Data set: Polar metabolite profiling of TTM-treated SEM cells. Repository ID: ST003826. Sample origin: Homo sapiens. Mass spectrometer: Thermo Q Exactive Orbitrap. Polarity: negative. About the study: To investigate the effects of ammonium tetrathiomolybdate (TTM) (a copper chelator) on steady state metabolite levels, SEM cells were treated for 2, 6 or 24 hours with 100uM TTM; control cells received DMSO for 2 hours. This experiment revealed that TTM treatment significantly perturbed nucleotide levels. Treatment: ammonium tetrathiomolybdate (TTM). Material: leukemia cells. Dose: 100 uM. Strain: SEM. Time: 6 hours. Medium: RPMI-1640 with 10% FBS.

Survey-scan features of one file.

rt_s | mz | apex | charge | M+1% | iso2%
627 | 133.014 | 3.4e6 | - | - | -
627 | 225.003 | 6.1e5 | - | - | -
627 | 343.067 | 2.4e5 | - | - | -
627 | 234.033 | 2.3e5 | - | - | -
627 | 348.093 | 2.2e5 | - | - | -
627 | 322.980 | 2.1e5 | - | - | -
628 | 407.083 | 1.3e6 | - | - | -
628 | 302.051 | 1.1e6 | - | - | -
628 | 373.041 | 4.9e5 | - | - | -
628 | 236.049 | 2.3e5 | - | - | -
628 | 386.072 | 2.3e5 | - | - | -
628 | 404.083 | 2.0e5 | - | - | -
628 | 335.025 | 2.0e5 | - | - | -
630 | 154.014 | 1.4e6 | - | - | -
630 | 309.063 | 9.1e5 | - | - | -
630 | 259.022 | 7.6e5 | - | - | -
630 | 200.997 | 2.4e5 | - | - | -
630 | 248.077 | 2.3e5 | - | - | -
630 | 366.104 | 2.2e5 | - | - | -
631 | 333.059 | 9.8e5 | - | - | -
631 | 337.041 | 7.9e5 | - | - | -
631 | 313.020 | 5.1e5 | - | - | -
631 | 123.902 | 4.0e5 | - | - | -
631 | 85.999 | 2.9e5 | - | - | -
631 | 193.007 | 2.5e5 | - | - | -
631 | 248.972 | 2.4e5 | - | - | -
631 | 428.989 | 2.2e5 | - | - | -
631 | 252.044 | 2.1e5 | - | - | -
631 | 199.990 | 2.0e5 | - | - | -
632 | 385.026 | 2.1e6 | 1 | 14 | -
632 | 407.008 | 1.1e6 | - | - | -
632 | 131.035 | 9.8e5 | - | - | -
632 | 198.985 | 7.2e5 | - | - | -
632 | 253.056 | 7.2e5 | - | - | -
632 | 280.977 | 3.8e5 | - | - | -
632 | 568.091 | 2.9e5 | - | - | -
632 | 422.093 | 2.4e5 | - | - | -
633 | 263.040 | 2.8e6 | 1 | 14 | -
633 | 376.997 | 1.4e6 | - | - | -
633 | 538.080 | 4.2e5 | - | - | -
633 | 163.019 | 4.2e5 | - | - | -
633 | 448.072 | 2.9e5 | - | - | -
633 | 416.083 | 2.3e5 | - | - | -
634 | 279.052 | 2.3e6 | - | - | -
634 | 249.042 | 1.0e6 | - | - | -
634 | 270.061 | 6.3e5 | - | - | -
634 | 227.201 | 2.6e5 | - | - | -
634 | 430.043 | 2.4e5 | - | - | -
634 | 398.979 | 2.3e5 | - | - | -
634 | 447.077 | 2.1e5 | - | - | -
634 | 382.992 | 2.0e5 | - | - | -
635 | 133.018 | 7.1e5 | - | - | -
635 | 88.988 | 6.8e5 | - | - | -
635 | 163.031 | 3.8e5 | - | - | -
635 | 131.015 | 3.7e5 | - | - | -
635 | 127.003 | 3.5e5 | - | - | -
635 | 105.025 | 2.7e5 | - | - | -
635 | 218.035 | 2.5e5 | - | - | -
635 | 361.021 | 2.2e5 | - | - | -
637 | 105.023 | 1.1e6 | - | - | -
637 | 105.022 | 1.0e6 | - | - | -
637 | 71.014 | 9.9e5 | - | - | -
637 | 133.008 | 7.0e5 | - | - | -
637 | 352.981 | 5.8e5 | - | - | -
637 | 347.002 | 3.8e5 | - | - | -
637 | 420.058 | 3.1e5 | - | - | -
637 | 306.046 | 2.9e5 | - | - | -
637 | 249.061 | 2.2e5 | - | - | -
638 | 348.025 | 3.3e6 | - | - | -
638 | 275.021 | 2.6e6 | - | - | -
638 | 305.032 | 1.9e6 | - | - | -
638 | 396.971 | 1.6e6 | - | - | -
638 | 219.031 | 1.2e6 | - | - | -
638 | 445.052 | 9.3e5 | - | - | -
638 | 304.035 | 4.7e5 | - | - | -
638 | 351.026 | 3.8e5 | - | - | -
638 | 237.999 | 2.9e5 | - | - | -
639 | 247.026 | 2.0e6 | - | - | -
639 | 237.025 | 1.8e6 | - | - | -
639 | 168.990 | 9.6e5 | - | - | -
639 | 274.024 | 7.0e5 | - | - | -
639 | 246.030 | 5.1e5 | - | - | -
639 | 189.004 | 4.3e5 | - | - | -
639 | 181.060 | 4.2e5 | - | - | -
639 | 163.112 | 3.3e5 | - | - | -
639 | 449.093 | 3.3e5 | - | - | -
639 | 308.062 | 2.4e5 | - | - | -
640 | 414.051 | 1.9e6 | 1 | 15 | -
640 | 86.025 | 8.5e5 | - | - | -
640 | 444.061 | 7.1e5 | - | - | -
640 | 248.040 | 5.2e5 | - | - | -
640 | 158.009 | 4.2e5 | - | - | -
640 | 284.041 | 3.1e5 | - | - | -
640 | 180.030 | 2.6e5 | - | - | -
640 | 361.041 | 2.3e5 | - | - | -
641 | 350.025 | 1.6e6 | - | - | -
641 | 378.048 | 1.4e6 | 1 | 21 | -
641 | 219.014 | 1.2e6 | - | - | -
641 | 263.976 | 7.6e5 | - | - | -
641 | 705.971 | 6.0e5 | - | - | -
641 | 408.059 | 5.6e5 | - | - | -
641 | 545.967 | 5.4e5 | - | - | -
641 | 278.051 | 4.8e5 | - | - | -
641 | 307.030 | 4.2e5 | - | - | -
641 | 105.024 | 3.9e5 | - | - | -
641 | 276.929 | 3.3e5 | - | - | -
641 | 331.066 | 3.0e5 | - | - | -
641 | 109.029 | 2.5e5 | - | - | -
641 | 234.033 | 2.4e5 | - | - | -
642 | 421.042 | 2.3e6 | - | - | -
642 | 161.045 | 2.0e6 | - | - | -
642 | 365.053 | 1.3e6 | - | - | -
642 | 350.072 | 1.3e6 | - | - | -
642 | 226.035 | 1.2e6 | - | - | -
642 | 377.052 | 5.7e5 | - | - | -
642 | 579.064 | 4.3e5 | - | - | -
642 | 449.037 | 3.5e5 | - | - | -
642 | 481.063 | 3.4e5 | - | - | -
642 | 493.063 | 3.3e5 | - | - | -
642 | 239.077 | 3.2e5 | - | - | -
642 | 339.093 | 2.1e5 | - | - | -
642 | 371.062 | 2.0e5 | - | - | -
644 | 291.016 | 2.9e6 | - | - | -
644 | 392.027 | 2.0e6 | - | - | -
644 | 403.032 | 1.3e6 | - | - | -
644 | 507.042 | 9.8e5 | - | - | -
644 | 276.041 | 8.2e5 | - | - | -
644 | 290.019 | 7.3e5 | - | - | -
644 | 380.064 | 7.2e5 | - | - | -
644 | 391.031 | 7.0e5 | - | - | -
644 | 289.032 | 6.9e5 | - | - | -
644 | 350.053 | 5.3e5 | - | - | -
644 | 363.037 | 5.3e5 | - | - | -
644 | 319.030 | 5.2e5 | - | - | -
644 | 78.959 | 5.0e5 | - | - | -
644 | 364.057 | 4.7e5 | - | - | -
644 | 402.036 | 4.2e5 | - | - | -
644 | 252.014 | 3.5e5 | - | - | -
644 | 384.038 | 3.2e5 | - | - | -
644 | 348.037 | 3.2e5 | - | - | -
644 | 327.035 | 3.0e5 | - | - | -
644 | 225.061 | 2.8e5 | - | - | -
644 | 366.104 | 2.3e5 | - | - | -
645 | 263.474 | 3.7e6 | - | - | -
645 | 315.035 | 3.2e6 | 1 | 15 | -
645 | 426.021 | 3.1e6 | 1 | 15 | 12
645 | 134.045 | 2.6e6 | - | - | -
645 | 414.067 | 2.3e6 | 1 | 19 | -
645 | 206.030 | 2.0e6 | - | - | -
645 | 201.040 | 1.2e6 | - | - | -
645 | 185.009 | 6.0e5 | - | - | -
645 | 219.039 | 3.9e5 | - | - | -
645 | 419.063 | 2.4e5 | - | - | -
645 | 179.048 | 2.3e5 | - | - | -
645 | 461.037 | 2.0e5 | - | - | -
645 | 436.053 | 2.0e5 | - | - | -
646 | 278.056 | 3.4e6 | - | - | -
646 | 335.042 | 2.4e6 | - | - | -
646 | 99.009 | 2.4e6 | - | - | -
646 | 146.009 | 1.8e6 | - | - | -
646 | 308.067 | 1.7e6 | - | - | -
646 | 306.052 | 1.4e6 | - | - | -
646 | 240.998 | 1.1e6 | - | - | -
646 | 297.882 | 6.1e5 | - | - | -
646 | 407.063 | 3.7e5 | - | - | -
646 | 389.053 | 3.4e5 | - | - | -
646 | 193.007 | 2.8e5 | - | - | -
646 | 123.008 | 2.6e5 | - | - | -
647 | 381.048 | 3.3e6 | - | - | -
647 | 146.046 | 3.1e6 | - | - | -
647 | 350.041 | 2.9e6 | - | - | -
647 | 364.990 | 2.0e6 | - | - | -
647 | 169.991 | 1.9e6 | - | - | -
647 | 152.988 | 1.9e6 | - | - | -
647 | 337.058 | 1.8e6 | - | - | -
647 | 350.975 | 1.6e6 | - | - | -
647 | 529.954 | 1.2e6 | - | - | -
647 | 259.984 | 1.2e6 | - | - | -
647 | 74.025 | 9.5e5 | - | - | -
647 | 397.963 | 9.3e5 | - | - | -
647 | 334.046 | 6.3e5 | - | - | -
647 | 437.074 | 5.5e5 | - | - | -
647 | 264.473 | 4.7e5 | - | - | -
647 | 369.030 | 3.8e5 | - | - | -
647 | 110.991 | 3.6e5 | - | - | -
647 | 118.004 | 3.3e5 | - | - | -
647 | 401.072 | 1.9e5 | - | - | -
648 | 204.051 | 2.1e6 | - | - | -
648 | 497.058 | 8.2e5 | - | - | -
648 | 118.014 | 7.1e5 | - | - | -
648 | 404.083 | 2.7e5 | - | - | -
648 | 376.020 | 2.5e5 | - | - | -
648 | 364.088 | 2.5e5 | - | - | -
649 | 452.048 | 2.6e6 | 1 | 19 | -
649 | 149.009 | 1.8e6 | - | - | -
649 | 409.043 | 1.4e6 | - | - | -
649 | 433.042 | 1.1e6 | - | - | -
649 | 453.032 | 1.0e6 | - | - | -
649 | 377.016 | 1.0e6 | - | - | -
649 | 451.052 | 1.0e6 | - | - | -
